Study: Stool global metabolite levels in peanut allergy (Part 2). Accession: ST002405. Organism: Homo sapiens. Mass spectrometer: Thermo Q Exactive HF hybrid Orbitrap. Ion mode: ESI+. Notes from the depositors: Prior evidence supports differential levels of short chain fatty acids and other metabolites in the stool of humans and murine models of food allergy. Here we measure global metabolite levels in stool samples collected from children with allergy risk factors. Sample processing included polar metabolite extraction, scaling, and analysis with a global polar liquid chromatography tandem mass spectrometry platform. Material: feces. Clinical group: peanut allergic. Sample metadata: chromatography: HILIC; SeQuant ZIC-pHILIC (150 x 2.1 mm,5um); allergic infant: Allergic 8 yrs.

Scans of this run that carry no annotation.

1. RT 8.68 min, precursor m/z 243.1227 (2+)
m/z:
179.1066,119.0857,197.0920,165.0910,81.0454,91.0548,207.1018,225.1115,161.0961,189.0911,133.1009,137.0963,69.0342,127.0506,125.0603,184.0970,105.0703,79.0550,117.0703,225.0886,197.1142,67.0550,54.1233,81.0704,107.8697,77.9358,77.8860,93.0701
I(rel):
100,57,55,53,45,42,39,35,26,17,12,11,11,8,7,7,7,6,6,5,4,3,3,3,2,2,2,2

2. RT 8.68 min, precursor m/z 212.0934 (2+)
m/z:
212.0937,87.0447,194.0811,126.0551,108.0447,80.0502,58.0660,72.0815,123.0113,90.0918,159.0651,177.0762,88.0763
I(rel):
100,14,14,11,10,3,3,2,2,2,1,1,1

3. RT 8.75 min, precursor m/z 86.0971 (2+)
m/z:
86.0970,69.0707,57.0583,69.0345,80.3611,76.9067,84.0588,88.0119,84.0845,76.9346,73.6707,80.3660,88.0457,101.7094,73.6412,84.0901,96.2155,56.0505,80.4467,92.2571,73.6663,76.7750,54.1223,84.0644,80.2254,84.0965,80.4409,79.3085
I(rel):
100,66,15,6,6,6,6,5,5,5,5,4,4,4,4,4,4,4,4,4,4,4,4,4,3,3,3,3

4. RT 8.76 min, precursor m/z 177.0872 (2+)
m/z:
71.0500,70.0660,131.0815,160.0608,134.0814,114.0554,88.0762,177.0867,117.0552,99.0447,83.0500,67.0550,81.0340,95.0496,98.0608,97.0288,149.0235,113.0599,107.8744,87.7495,83.7870,76.6603,141.0547,116.0708,64.4122,73.3254,106.5913,83.7492
I(rel):
100,66,41,22,17,14,11,10,9,6,6,5,4,2,2,2,2,2,2,2,2,2,2,1,1,1,1,1

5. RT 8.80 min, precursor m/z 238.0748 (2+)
m/z:
117.0549,122.0273,99.0446,238.0749,221.0562,69.0343,73.0292,58.9960,101.0606,55.0553,138.0555,71.0500,76.0225,84.5756,221.1290,77.3836,58.9309,81.0341,154.6918,84.5813,107.8654,84.6122,77.4309,121.7743,85.0109,74.1219,105.0014,77.4481
I(rel):
100,78,38,17,13,12,10,8,7,7,6,6,5,2,2,2,2,2,2,2,2,2,1,1,1,1,1,1

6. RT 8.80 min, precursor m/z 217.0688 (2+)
m/z:
217.0680,70.0659,199.1085,76.8739,74.0610,84.0534,92.2481,80.3624,187.0895,84.0322,76.8123,80.3374,80.2639,96.8055,84.1084,138.5612,80.3573,88.0108,76.9045,181.9623,92.2235,83.9491,106.9874,87.9735,121.7797,73.6363,88.0049,184.4681
I(rel):
100,32,3,2,2,2,2,2,1,1,1,1,1,1,1,1,1,1,1,1,1,1,1,1,1,1,1,1

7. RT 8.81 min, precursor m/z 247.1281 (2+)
m/z:
247.1288,229.1183,121.0763,139.0865,68.0502,124.0871,211.1079,61.0291,218.0807,95.0610,83.7107,147.0915,151.0869,76.5808,76.6329,83.8018,80.0205,87.6484,54.1266,107.8752,70.5063,91.9026,76.5916,80.1730,230.0816,80.0582,126.0800,91.9194
I(rel):
100,85,38,27,11,8,5,5,4,3,1,1,1,1,1,1,1,1,1,1,1,1,1,1,1,1,1,1

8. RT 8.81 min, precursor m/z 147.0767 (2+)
m/z:
86.0607,123.9651,83.6732,76.5529,107.8734,96.3657,91.8294,76.5577,79.9944,87.6118,76.5414,87.6062,87.5920,96.2197,54.1233,86.3579,79.9992,70.2978,132.2361,83.6551,87.0446,64.9282,91.7634,73.3332,80.0080,58.9321,101.2461,83.7292
I(rel):
100,13,6,6,5,5,5,5,5,5,4,4,4,4,4,4,3,3,3,3,3,3,3,3,3,3,3,3

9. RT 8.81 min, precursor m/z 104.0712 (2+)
m/z:
58.0660,104.0710,86.0607,61.0115,80.7516,96.2228,80.8059,121.7774,77.2800,77.4383,107.8741,65.3849,74.1757,94.2553,54.1240,84.7556,71.1143,67.2944,74.0154,77.2868
I(rel):
100,26,10,10,3,3,3,3,3,3,2,2,2,2,2,2,2,2,2,2

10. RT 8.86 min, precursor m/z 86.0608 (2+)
m/z:
86.0607,69.0707,69.0343,57.0581,76.6445,83.7955,80.1099,80.0696,91.9599,87.7354,58.0662,70.6912,68.0502,83.9019,83.8732,76.6676,73.4414,80.0411,76.6390,54.1242,80.0858,83.7820,76.7601,101.3869,96.2168,83.8964,58.9323,83.7901
I(rel):
100,8,5,2,1,1,1,1,1,1,1,1,1,1,1,1,1,1,1,1,1,1,1,1,1,1,1,1

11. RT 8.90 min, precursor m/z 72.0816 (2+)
m/z:
55.0551,72.0816,57.0582,56.0503,53.0395,77.9077,77.9380
I(rel):
100,75,27,5,5,1,1

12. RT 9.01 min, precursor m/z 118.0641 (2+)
m/z:
72.0816,55.0551,57.0582
I(rel):
100,14,1
